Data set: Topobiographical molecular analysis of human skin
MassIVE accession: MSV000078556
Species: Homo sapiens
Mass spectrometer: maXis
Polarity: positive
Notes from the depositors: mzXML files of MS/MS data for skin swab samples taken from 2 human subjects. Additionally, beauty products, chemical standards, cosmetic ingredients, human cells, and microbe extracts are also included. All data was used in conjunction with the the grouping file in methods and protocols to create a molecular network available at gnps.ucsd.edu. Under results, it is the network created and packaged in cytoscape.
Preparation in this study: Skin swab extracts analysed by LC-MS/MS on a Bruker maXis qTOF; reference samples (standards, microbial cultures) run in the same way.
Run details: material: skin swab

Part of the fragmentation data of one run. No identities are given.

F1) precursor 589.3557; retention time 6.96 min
mz | rel_int
----- | -----
142.937 | 100
151.036 | 42
239.083 | 94
267.162 | 45
282.123 | 51
337.105 | 41
371.305 | 87
380.801 | 59
441.311 | 47
469.349 | 94
470.356 | 72
485.348 | 60
509.344 | 42
510.347 | 40
551.363 | 70
569.369 | 74
586.418 | 46
587.339 | 51

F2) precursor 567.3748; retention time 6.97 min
mz | rel_int
----- | -----
371.229 | 5
484.412 | 3
487.361 | 100
488.364 | 32
489.371 | 9
523.422 | 4
553.429 | 22
554.429 | 6
565.358 | 3

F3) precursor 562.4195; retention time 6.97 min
mz | rel_int
----- | -----
193.125 | 8
243.145 | 8
245.155 | 7
283.172 | 8
323.101 | 9
465.378 | 100
466.386 | 37
467.377 | 11
482.403 | 88
483.408 | 45
484.409 | 18
487.355 | 23
497.403 | 8
509.371 | 11
515.409 | 10
537.362 | 8
544.469 | 12
560.373 | 8

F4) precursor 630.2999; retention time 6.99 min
mz | rel_int
----- | -----
102.872 | 27
104.968 | 28
105.034 | 43
125.095 | 31
135.018 | 32
163.076 | 47
179.000 | 29
261.109 | 32
357.239 | 32
409.126 | 49
507.199 | 31
513.380 | 100
549.412 | 28
553.364 | 27
583.841 | 34
612.900 | 26
627.325 | 35
628.520 | 39

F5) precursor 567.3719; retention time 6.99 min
mz | rel_int
----- | -----
133.084 | 6
181.137 | 3
210.986 | 3
211.208 | 5
221.141 | 3
249.087 | 3
265.160 | 3
268.190 | 3
315.286 | 4
325.102 | 3
450.304 | 4
467.391 | 4
487.361 | 100
488.359 | 20
489.364 | 4
490.363 | 4
553.434 | 17
565.369 | 5

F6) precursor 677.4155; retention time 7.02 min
mz | rel_int
----- | -----
163.073 | 4
208.094 | 3
262.148 | 3
337.104 | 61
338.108 | 14
339.110 | 4
344.160 | 6
347.261 | 4
352.251 | 3
364.248 | 4
365.134 | 100
366.139 | 23
377.277 | 4
435.313 | 4
557.401 | 14
558.404 | 6
669.448 | 5
675.474 | 7

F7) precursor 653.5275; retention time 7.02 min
mz | rel_int
----- | -----
215.177 | 3
227.140 | 3
337.104 | 100
338.107 | 26
339.116 | 6
355.284 | 4
365.135 | 4
366.138 | 4
570.457 | 11
571.459 | 5
575.408 | 35
576.413 | 7

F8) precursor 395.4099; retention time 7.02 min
mz | rel_int
----- | -----
105.069 | 8
107.085 | 18
131.085 | 8
133.085 | 44
145.100 | 24
147.118 | 10
151.096 | 10
159.119 | 17
195.122 | 100
199.146 | 13
213.165 | 11
255.209 | 13
269.217 | 9
271.259 | 8
275.272 | 14
377.326 | 74
378.327 | 17
393.350 | 11

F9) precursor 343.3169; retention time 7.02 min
mz | rel_int
----- | -----
88.943 | 6
105.015 | 7
105.033 | 40
125.086 | 7
139.108 | 6
143.083 | 7
157.120 | 6
163.074 | 100
164.077 | 21
173.020 | 6
233.228 | 12
251.235 | 8
269.242 | 6
291.202 | 6
301.143 | 7
321.217 | 6
325.271 | 13
341.249 | 6

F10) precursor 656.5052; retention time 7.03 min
mz | rel_int
----- | -----
105.068 | 7
197.086 | 7
337.106 | 16
338.103 | 8
339.114 | 11
340.114 | 8
365.135 | 25
366.136 | 11
483.252 | 8
575.415 | 100
576.416 | 44
577.416 | 17
623.458 | 15
639.452 | 9
640.534 | 8
653.466 | 22
653.967 | 9
654.396 | 11

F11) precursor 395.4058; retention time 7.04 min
mz | rel_int
----- | -----
117.069 | 24
119.085 | 24
121.100 | 28
131.086 | 29
133.101 | 47
145.101 | 71
147.117 | 36
157.102 | 24
159.117 | 51
161.129 | 21
173.131 | 27
187.148 | 24
195.122 | 90
215.179 | 21
241.195 | 48
255.211 | 33
377.325 | 100
378.330 | 35

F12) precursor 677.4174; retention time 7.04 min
mz | rel_int
----- | -----
142.939 | 8
239.084 | 7
243.117 | 5
265.104 | 7
309.123 | 8
337.103 | 67
338.107 | 10
365.135 | 100
366.138 | 31
367.134 | 6
393.281 | 5
557.400 | 51
558.408 | 15
559.418 | 10
573.411 | 7
576.408 | 7
597.442 | 7
674.479 | 6

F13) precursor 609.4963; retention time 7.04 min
mz | rel_int
----- | -----
105.035 | 17
133.084 | 20
163.074 | 100
177.111 | 26
221.117 | 23
295.189 | 16
374.770 | 13
381.238 | 12
395.367 | 91
396.368 | 49
397.365 | 18
427.178 | 17
472.796 | 12
487.830 | 13
526.427 | 16
531.385 | 44
595.321 | 15
601.421 | 30

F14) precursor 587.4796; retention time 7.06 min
mz | rel_int
----- | -----
89.056 | 25
124.083 | 32
133.087 | 69
146.093 | 26
166.090 | 29
177.112 | 37
184.085 | 26
215.058 | 25
241.251 | 27
261.114 | 58
262.112 | 39
265.163 | 45
289.160 | 35
410.231 | 30
461.195 | 32
578.912 | 100
581.384 | 90
583.999 | 28

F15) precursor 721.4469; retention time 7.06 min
mz | rel_int
----- | -----
197.041 | 19
231.167 | 20
237.020 | 18
250.111 | 18
320.832 | 19
337.285 | 18
365.131 | 30
366.142 | 25
377.253 | 20
377.279 | 23
379.239 | 18
425.663 | 22
601.423 | 100
602.433 | 22
619.439 | 32
620.441 | 44
717.477 | 29
719.453 | 18

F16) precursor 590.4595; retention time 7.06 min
mz | rel_int
----- | -----
124.083 | 7
128.079 | 7
133.087 | 14
156.105 | 7
177.114 | 18
261.138 | 7
337.101 | 12
506.042 | 7
538.868 | 7
578.905 | 15
579.407 | 11
579.921 | 7
580.417 | 14
581.393 | 12
587.425 | 38
587.921 | 100
588.422 | 39
588.916 | 26

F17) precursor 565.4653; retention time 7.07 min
mz | rel_int
----- | -----
102.065 | 15
124.080 | 14
133.085 | 70
177.114 | 23
209.104 | 14
351.218 | 13
365.136 | 15
366.133 | 17
377.213 | 18
459.302 | 14
514.379 | 23
516.852 | 13
516.902 | 13
556.898 | 100
557.399 | 68
557.899 | 30
559.375 | 31
559.875 | 20

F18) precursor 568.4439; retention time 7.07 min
mz | rel_int
----- | -----
146.097 | 10
165.099 | 9
177.111 | 23
217.203 | 10
231.110 | 9
338.111 | 11
345.167 | 10
459.299 | 10
519.832 | 12
556.893 | 35
557.404 | 30
557.903 | 15
559.378 | 22
559.875 | 29
565.408 | 55
565.917 | 100
566.411 | 64
566.915 | 25

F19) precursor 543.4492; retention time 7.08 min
mz | rel_int
----- | -----
109.067 | 15
133.085 | 43
177.113 | 44
265.169 | 25
285.278 | 17
419.222 | 13
436.772 | 21
437.271 | 22
454.347 | 15
509.387 | 14
523.414 | 17
534.882 | 100
534.933 | 20
534.972 | 18
535.384 | 43
535.883 | 16
537.358 | 36
537.859 | 21

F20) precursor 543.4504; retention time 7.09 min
mz | rel_int
----- | -----
133.086 | 23
221.146 | 10
233.079 | 11
243.154 | 17
275.220 | 7
333.189 | 13
337.105 | 19
349.172 | 7
378.212 | 10
393.210 | 7
419.227 | 7
436.770 | 14
534.885 | 100
535.388 | 84
535.885 | 23
537.359 | 22
537.865 | 27
541.442 | 7

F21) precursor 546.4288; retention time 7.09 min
mz | rel_int
----- | -----
133.085 | 18
145.107 | 9
177.115 | 11
233.077 | 11
337.104 | 20
436.775 | 11
503.755 | 8
534.882 | 28
535.388 | 27
535.880 | 11
536.387 | 19
537.361 | 16
537.862 | 17
543.310 | 10
543.398 | 99
543.899 | 100
544.397 | 46
544.901 | 13

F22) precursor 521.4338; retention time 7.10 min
mz | rel_int
----- | -----
133.088 | 16
134.093 | 10
160.974 | 10
164.984 | 14
177.111 | 13
190.114 | 10
221.142 | 15
289.161 | 16
329.307 | 10
333.192 | 15
414.757 | 14
505.354 | 19
512.867 | 86
513.370 | 100
513.879 | 30
514.375 | 14
515.348 | 37
515.851 | 24

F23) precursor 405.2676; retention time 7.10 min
mz | rel_int
----- | -----
123.996 | 7
127.075 | 11
133.105 | 10
139.003 | 6
149.032 | 9
149.087 | 6
163.146 | 6
184.077 | 7
251.024 | 6
251.897 | 7
306.306 | 10
325.271 | 100
326.274 | 27
327.268 | 7
327.297 | 6
389.246 | 6
403.205 | 6
403.271 | 6

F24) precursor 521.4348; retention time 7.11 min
mz | rel_int
----- | -----
124.080 | 11
133.086 | 20
177.110 | 7
243.152 | 8
265.164 | 9
333.190 | 8
377.211 | 7
406.255 | 7
414.760 | 6
415.257 | 6
417.246 | 7
512.867 | 100
513.373 | 45
513.876 | 15
515.346 | 20
515.844 | 11
516.866 | 9
519.341 | 6

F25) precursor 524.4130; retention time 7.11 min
mz | rel_int
----- | -----
102.067 | 10
133.087 | 24
141.116 | 11
221.138 | 11
329.307 | 10
333.184 | 11
428.246 | 11
512.872 | 70
513.372 | 74
513.871 | 20
514.382 | 18
515.350 | 58
515.849 | 29
516.355 | 11
521.383 | 73
521.884 | 100
522.387 | 27
522.734 | 10

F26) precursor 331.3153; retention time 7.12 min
mz | rel_int
----- | -----
95.084 | 5
105.032 | 32
105.070 | 5
106.035 | 7
123.117 | 5
127.906 | 6
137.134 | 9
149.060 | 100
150.063 | 33
165.166 | 5
188.031 | 5
221.228 | 5
239.239 | 8
270.919 | 5
295.200 | 5
299.189 | 5
313.272 | 16
314.277 | 5

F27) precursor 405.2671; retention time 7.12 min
mz | rel_int
----- | -----
107.083 | 8
121.032 | 9
146.112 | 10
149.022 | 7
149.132 | 8
164.079 | 7
182.158 | 8
183.131 | 8
257.249 | 7
273.254 | 8
275.144 | 8
304.173 | 8
306.045 | 9
325.270 | 100
326.278 | 24
327.274 | 12
330.990 | 8
337.099 | 11

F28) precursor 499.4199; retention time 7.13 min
mz | rel_int
----- | -----
102.067 | 32
133.086 | 18
177.110 | 17
243.148 | 13
261.106 | 22
295.687 | 13
371.180 | 12
377.206 | 17
447.343 | 18
490.859 | 100
491.356 | 67
491.863 | 34
492.361 | 15
493.333 | 58
493.835 | 22
494.325 | 22
494.359 | 12
497.357 | 18

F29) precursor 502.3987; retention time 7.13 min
mz | rel_int
----- | -----
133.086 | 23
199.123 | 12
268.995 | 12
325.266 | 16
406.241 | 16
421.196 | 22
468.845 | 18
476.288 | 15
490.857 | 52
491.357 | 73
491.860 | 27
492.356 | 17
493.337 | 47
493.835 | 37
494.337 | 14
499.370 | 100
499.869 | 62
500.373 | 39

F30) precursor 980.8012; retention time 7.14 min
mz | rel_int
----- | -----
149.037 | 80
151.107 | 90
155.083 | 70
157.099 | 73
167.078 | 70
193.153 | 70
229.143 | 70
302.182 | 100
338.195 | 87
351.226 | 73
440.322 | 80
441.274 | 97
514.234 | 80
783.759 | 83
801.696 | 73
963.689 | 73
964.701 | 80
978.588 | 90

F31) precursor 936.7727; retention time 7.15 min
mz | rel_int
----- | -----
95.084 | 45
117.094 | 47
123.040 | 45
129.071 | 51
135.046 | 49
157.100 | 45
159.116 | 61
163.080 | 47
204.090 | 47
259.166 | 57
295.265 | 49
395.378 | 57
427.405 | 47
742.085 | 55
757.733 | 49
919.661 | 100
933.581 | 59
934.640 | 57

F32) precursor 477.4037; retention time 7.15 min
mz | rel_int
----- | -----
98.107 | 8
133.082 | 10
144.078 | 9
149.095 | 8
177.109 | 13
221.145 | 8
293.177 | 8
317.713 | 13
370.734 | 10
398.141 | 13
427.820 | 8
468.844 | 100
469.343 | 49
471.323 | 38
471.823 | 27
472.319 | 10
475.295 | 9
475.361 | 10

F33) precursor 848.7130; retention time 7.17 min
mz | rel_int
----- | -----
106.073 | 16
117.092 | 18
133.083 | 45
161.117 | 20
221.142 | 20
285.281 | 19
286.281 | 26
299.926 | 19
309.193 | 21
329.304 | 25
353.213 | 27
397.242 | 22
511.406 | 18
529.330 | 17
643.315 | 16
831.603 | 100
832.608 | 19
833.594 | 26

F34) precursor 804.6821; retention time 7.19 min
mz | rel_int
----- | -----
95.088 | 20
133.085 | 28
177.110 | 24
265.159 | 33
285.279 | 20
293.177 | 67
311.191 | 100
312.194 | 21
546.396 | 19
547.403 | 65
548.412 | 41
552.329 | 19
565.410 | 19
607.222 | 24
699.512 | 23
776.656 | 19
787.580 | 67
788.582 | 51

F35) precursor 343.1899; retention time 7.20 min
mz | rel_int
----- | -----
105.034 | 33
105.074 | 5
106.040 | 5
107.038 | 5
111.122 | 5
163.076 | 100
163.151 | 4
164.080 | 21
177.164 | 4
194.164 | 4
233.230 | 4
237.219 | 4
251.233 | 4
273.267 | 5
291.260 | 8
302.300 | 4
305.267 | 4
315.696 | 4

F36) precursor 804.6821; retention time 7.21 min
mz | rel_int
----- | -----
133.086 | 19
177.111 | 27
221.139 | 15
285.277 | 14
293.178 | 65
294.180 | 13
309.185 | 12
311.189 | 71
312.192 | 22
327.188 | 12
329.203 | 14
329.314 | 13
353.216 | 15
547.402 | 92
548.409 | 25
743.559 | 12
787.576 | 100
788.579 | 35

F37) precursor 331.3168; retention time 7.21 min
mz | rel_int
----- | -----
105.033 | 28
109.101 | 9
123.117 | 20
137.132 | 8
145.126 | 5
149.059 | 100
150.063 | 6
165.170 | 9
239.237 | 52
240.239 | 11
257.249 | 7
275.258 | 6
277.216 | 5
293.181 | 6
313.276 | 78
314.284 | 21
315.270 | 8
329.219 | 5

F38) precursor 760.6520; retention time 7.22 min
mz | rel_int
----- | -----
133.085 | 19
177.111 | 20
221.139 | 15
244.072 | 10
265.166 | 9
285.280 | 29
307.180 | 10
309.194 | 13
329.305 | 12
353.208 | 8
373.329 | 15
395.726 | 9
411.362 | 9
485.289 | 14
510.844 | 9
547.333 | 11
743.550 | 100
744.558 | 30

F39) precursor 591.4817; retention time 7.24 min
mz | rel_int
----- | -----
121.101 | 4
157.100 | 3
411.361 | 100
412.364 | 31
413.372 | 4
429.371 | 15
430.380 | 4

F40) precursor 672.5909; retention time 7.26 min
mz | rel_int
----- | -----
133.086 | 21
161.115 | 5
175.099 | 4
177.113 | 15
221.140 | 10
265.166 | 8
283.176 | 5
285.278 | 20
286.281 | 5
309.191 | 7
329.304 | 10
441.279 | 5
459.279 | 13
460.279 | 4
479.399 | 4
655.500 | 100
656.502 | 35
657.508 | 11

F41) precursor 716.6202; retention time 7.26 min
mz | rel_int
----- | -----
97.105 | 18
105.035 | 16
117.091 | 20
121.098 | 16
133.083 | 38
173.154 | 16
177.110 | 23
253.132 | 17
265.159 | 24
315.219 | 22
327.210 | 16
329.305 | 33
503.301 | 21
504.306 | 28
699.527 | 100
700.531 | 71
701.512 | 29
714.415 | 20

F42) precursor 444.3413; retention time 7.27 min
mz | rel_int
----- | -----
107.067 | 4
109.065 | 4
150.990 | 4
151.095 | 31
161.985 | 4
175.148 | 4
247.132 | 4
247.242 | 4
285.276 | 5
297.184 | 4
347.202 | 4
347.315 | 100
348.319 | 15
397.313 | 4
400.359 | 4
423.365 | 4
427.343 | 4
429.335 | 4

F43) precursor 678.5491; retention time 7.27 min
mz | rel_int
----- | -----
105.035 | 8
177.111 | 5
259.204 | 4
294.165 | 4
329.310 | 5
337.103 | 53
338.107 | 20
339.112 | 9
365.065 | 5
365.136 | 100
366.141 | 17
367.140 | 6
374.343 | 5
469.887 | 5
544.789 | 5
658.516 | 9
675.536 | 5
676.425 | 7

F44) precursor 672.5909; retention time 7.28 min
mz | rel_int
----- | -----
111.082 | 11
133.086 | 15
151.078 | 13
177.110 | 24
221.139 | 31
285.276 | 27
310.289 | 10
329.303 | 21
331.185 | 12
370.319 | 12
373.336 | 11
399.254 | 10
459.277 | 11
516.296 | 10
623.419 | 13
655.499 | 100
656.501 | 50
669.445 | 15

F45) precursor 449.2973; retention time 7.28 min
mz | rel_int
----- | -----
105.068 | 4
122.100 | 5
123.119 | 4
149.917 | 4
239.151 | 11
245.195 | 5
333.204 | 4
339.296 | 4
348.319 | 5
365.232 | 4
369.297 | 100
370.297 | 11
375.109 | 5
407.340 | 4
411.705 | 4
413.304 | 5
435.361 | 6
446.338 | 4

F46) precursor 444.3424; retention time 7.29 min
mz | rel_int
----- | -----
105.076 | 9
139.075 | 7
141.092 | 8
141.115 | 8
151.098 | 31
163.153 | 8
174.136 | 8
197.133 | 8
219.221 | 7
249.137 | 8
273.221 | 8
283.186 | 7
299.282 | 10
347.315 | 100
348.322 | 17
364.338 | 7
385.208 | 7
441.310 | 7

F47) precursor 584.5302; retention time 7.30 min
mz | rel_int
----- | -----
133.086 | 12
161.118 | 4
177.111 | 10
221.140 | 8
265.161 | 3
283.170 | 3
285.277 | 11
286.284 | 4
309.188 | 4
329.303 | 10
371.227 | 14
372.232 | 4
479.390 | 4
523.423 | 5
567.446 | 100
568.449 | 31
569.449 | 11

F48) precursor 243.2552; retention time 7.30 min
mz | rel_int
----- | -----
95.085 | 62
97.098 | 51
101.059 | 39
103.075 | 87
109.100 | 58
111.121 | 41
117.091 | 100
121.100 | 70
131.107 | 36
135.116 | 52
139.111 | 61
141.101 | 36
145.124 | 49
153.138 | 36
159.138 | 97
187.168 | 58
191.155 | 39
205.198 | 42

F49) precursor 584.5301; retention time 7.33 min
mz | rel_int
----- | -----
177.114 | 14
221.136 | 7
223.154 | 9
225.110 | 14
265.165 | 10
285.276 | 24
309.188 | 7
326.168 | 7
329.305 | 8
341.215 | 7
371.227 | 19
429.335 | 6
451.817 | 8
501.447 | 7
567.444 | 100
568.448 | 42
569.460 | 9
581.486 | 7

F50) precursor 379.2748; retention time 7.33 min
mz | rel_int
----- | -----
177.069 | 3
203.074 | 7
204.081 | 11
232.076 | 22
233.079 | 4
250.087 | 100
251.090 | 17

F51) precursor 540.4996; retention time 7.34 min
mz | rel_int
----- | -----
133.085 | 14
177.112 | 15
178.117 | 3
197.226 | 5
221.140 | 10
241.253 | 5
265.163 | 4
285.279 | 10
286.282 | 6
309.189 | 4
327.204 | 17
328.203 | 5
329.306 | 6
330.300 | 5
479.401 | 7
523.421 | 100
524.423 | 44
525.428 | 15

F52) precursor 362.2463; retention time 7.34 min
mz | rel_int
----- | -----
105.033 | 40
147.104 | 5
151.094 | 6
157.030 | 4
163.076 | 100
164.080 | 15
165.107 | 4
177.072 | 6
203.073 | 9
204.079 | 9
232.075 | 29
233.078 | 7
243.099 | 6
250.084 | 61
251.092 | 7
319.191 | 9
337.208 | 5
343.872 | 5

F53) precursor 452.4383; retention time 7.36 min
mz | rel_int
----- | -----
133.084 | 14
177.112 | 10
221.138 | 5
239.148 | 23
240.149 | 6
285.277 | 11
391.341 | 8
395.370 | 3
413.377 | 5
414.378 | 3
435.368 | 100
436.371 | 26
437.373 | 5

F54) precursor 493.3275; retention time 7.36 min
mz | rel_int
----- | -----
107.087 | 3
133.087 | 15
177.114 | 8
197.227 | 3
221.141 | 8
241.250 | 4
265.164 | 7
283.174 | 25
285.279 | 16
329.305 | 9
391.338 | 5
392.349 | 3
395.243 | 3
413.324 | 88
414.325 | 13
479.393 | 100
480.399 | 13
493.330 | 4

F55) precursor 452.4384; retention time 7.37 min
mz | rel_int
----- | -----
133.086 | 13
177.112 | 10
195.121 | 3
221.137 | 7
239.149 | 30
240.154 | 5
285.277 | 8
329.304 | 4
413.378 | 5
435.367 | 100
436.370 | 22
437.371 | 6

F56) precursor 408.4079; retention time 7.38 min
mz | rel_int
----- | -----
133.085 | 34
141.164 | 4
151.095 | 5
177.112 | 6
195.123 | 40
196.127 | 5
197.227 | 5
285.280 | 8
391.342 | 100
392.344 | 23
393.350 | 3

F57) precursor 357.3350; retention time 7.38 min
mz | rel_int
----- | -----
105.035 | 24
111.120 | 7
121.097 | 14
125.097 | 7
129.125 | 7
149.128 | 8
163.074 | 100
164.077 | 9
190.169 | 8
207.145 | 7
223.056 | 8
247.243 | 21
257.913 | 8
265.250 | 64
266.257 | 14
332.326 | 10
339.290 | 23
355.282 | 15

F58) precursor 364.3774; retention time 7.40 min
mz | rel_int
----- | -----
97.099 | 7
125.136 | 4
127.149 | 7
133.086 | 26
141.160 | 10
151.096 | 100
152.101 | 11
153.101 | 5
153.118 | 4
155.183 | 4
164.075 | 8
169.096 | 5
197.228 | 13
243.102 | 13
285.277 | 13
286.290 | 6
347.316 | 87
348.319 | 16

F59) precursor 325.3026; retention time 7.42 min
mz | rel_int
----- | -----
93.013 | 47
107.089 | 47
109.111 | 55
121.102 | 62
171.921 | 57
176.984 | 47
196.185 | 55
245.068 | 47
249.228 | 60
256.147 | 60
267.266 | 52
277.213 | 47
280.936 | 50
282.959 | 65
285.144 | 100
285.292 | 72
309.183 | 55
323.090 | 55

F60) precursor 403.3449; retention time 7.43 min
mz | rel_int
----- | -----
105.029 | 9
105.068 | 9
114.067 | 7
122.106 | 8
133.105 | 8
151.989 | 8
153.071 | 8
171.137 | 100
172.140 | 19
192.146 | 10
210.141 | 8
275.183 | 7
308.219 | 8
365.135 | 9
382.412 | 8
385.339 | 12
386.362 | 7
401.410 | 8

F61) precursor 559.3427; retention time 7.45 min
mz | rel_int
----- | -----
91.058 | 35
105.070 | 39
119.089 | 34
133.091 | 34
142.938 | 100
147.070 | 35
177.108 | 32
196.141 | 45
229.143 | 34
278.966 | 34
323.098 | 32
343.212 | 38
439.329 | 47
456.338 | 32
479.330 | 38
480.428 | 42
481.422 | 50
511.222 | 34

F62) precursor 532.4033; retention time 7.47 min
mz | rel_int
----- | -----
105.084 | 6
107.085 | 6
133.087 | 11
189.161 | 7
199.126 | 7
212.074 | 6
240.151 | 7
251.247 | 6
347.198 | 5
355.292 | 6
406.285 | 6
414.304 | 6
435.367 | 100
436.374 | 19
437.369 | 7
452.391 | 30
453.396 | 19
529.359 | 6

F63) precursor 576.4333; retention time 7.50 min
mz | rel_int
----- | -----
131.060 | 9
155.110 | 7
261.112 | 14
283.186 | 8
285.279 | 7
289.187 | 7
307.189 | 11
325.204 | 14
327.228 | 7
337.101 | 14
365.132 | 15
479.391 | 88
480.396 | 19
496.419 | 100
497.419 | 42
498.405 | 9
501.376 | 17
576.432 | 12

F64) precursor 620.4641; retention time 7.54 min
mz | rel_int
----- | -----
111.076 | 4
131.087 | 4
135.080 | 4
151.115 | 4
199.025 | 4
205.127 | 4
281.132 | 4
322.155 | 6
523.420 | 28
524.424 | 13
540.444 | 100
541.449 | 28
543.412 | 4
545.399 | 15
560.367 | 4
600.460 | 4
617.561 | 6
618.324 | 6

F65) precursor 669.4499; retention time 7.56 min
mz | rel_int
----- | -----
283.263 | 15
545.408 | 3
584.471 | 3
585.465 | 4
586.484 | 3
589.428 | 100
590.432 | 35
591.437 | 14
653.479 | 7

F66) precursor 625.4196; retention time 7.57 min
mz | rel_int
----- | -----
122.078 | 5
198.103 | 5
243.160 | 4
273.155 | 4
296.239 | 4
299.210 | 4
301.174 | 5
313.203 | 4
371.046 | 4
373.186 | 5
480.097 | 4
497.305 | 4
545.402 | 100
546.400 | 42
547.404 | 20
623.375 | 5
623.487 | 4
623.549 | 4

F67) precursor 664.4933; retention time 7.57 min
mz | rel_int
----- | -----
149.129 | 5
314.210 | 6
337.103 | 10
337.146 | 5
338.106 | 7
348.262 | 7
422.352 | 5
502.448 | 5
567.442 | 24
568.449 | 7
584.473 | 100
585.475 | 62
586.475 | 10
589.429 | 43
609.458 | 5
657.819 | 5
658.950 | 6
662.457 | 5

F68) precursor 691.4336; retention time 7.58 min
mz | rel_int
----- | -----
142.939 | 16
177.111 | 21
237.077 | 15
239.088 | 28
265.100 | 24
265.164 | 16
337.098 | 19
347.256 | 17
365.136 | 29
571.418 | 100
572.423 | 31
590.435 | 38
591.439 | 18
592.435 | 14
611.470 | 18
680.984 | 19
681.483 | 21
689.489 | 28

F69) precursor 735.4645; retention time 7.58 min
mz | rel_int
----- | -----
222.169 | 9
239.087 | 10
265.100 | 13
281.173 | 10
283.110 | 13
337.105 | 10
365.139 | 9
571.417 | 16
615.445 | 100
616.448 | 49
631.442 | 16
633.450 | 14
634.456 | 52
635.459 | 36
636.449 | 9
648.343 | 11
655.426 | 13
733.619 | 10

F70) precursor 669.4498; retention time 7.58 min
mz | rel_int
----- | -----
177.107 | 5
220.796 | 5
283.263 | 23
283.310 | 6
296.184 | 6
320.277 | 6
372.250 | 5
545.407 | 5
549.324 | 5
573.410 | 5
585.478 | 6
586.473 | 8
589.427 | 100
590.430 | 24
591.437 | 13
620.440 | 6
653.492 | 16
667.478 | 10

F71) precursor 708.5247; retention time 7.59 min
mz | rel_int
----- | -----
121.065 | 9
141.092 | 7
150.095 | 7
161.098 | 7
173.137 | 7
337.107 | 10
338.111 | 7
365.136 | 100
366.138 | 24
532.480 | 8
599.112 | 9
612.488 | 11
628.497 | 57
629.505 | 27
630.505 | 16
633.448 | 11
633.456 | 13
706.485 | 7

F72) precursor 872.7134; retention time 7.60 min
mz | rel_int
----- | -----
93.070 | 3
95.090 | 4
133.090 | 4
155.083 | 3
199.103 | 3
204.154 | 3
309.279 | 100
310.281 | 22
311.293 | 5
353.297 | 5
485.387 | 3
595.337 | 5
599.136 | 4
781.534 | 5
855.603 | 11
856.603 | 5
857.610 | 3
869.488 | 8

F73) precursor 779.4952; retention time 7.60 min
mz | rel_int
----- | -----
221.139 | 17
239.080 | 16
240.075 | 17
267.116 | 16
281.222 | 16
283.113 | 19
329.307 | 16
439.305 | 16
465.327 | 28
483.366 | 22
596.370 | 19
659.472 | 100
660.475 | 54
677.481 | 52
678.485 | 41
679.483 | 23
680.479 | 19
775.482 | 17

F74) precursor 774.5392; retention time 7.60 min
mz | rel_int
----- | -----
133.085 | 3
189.044 | 6
339.285 | 4
340.290 | 3
341.237 | 3
381.319 | 4
522.681 | 4
565.878 | 3
659.466 | 18
672.516 | 5
673.515 | 7
674.544 | 4
677.481 | 100
678.483 | 58
679.480 | 6
680.487 | 4
693.461 | 5
694.472 | 3
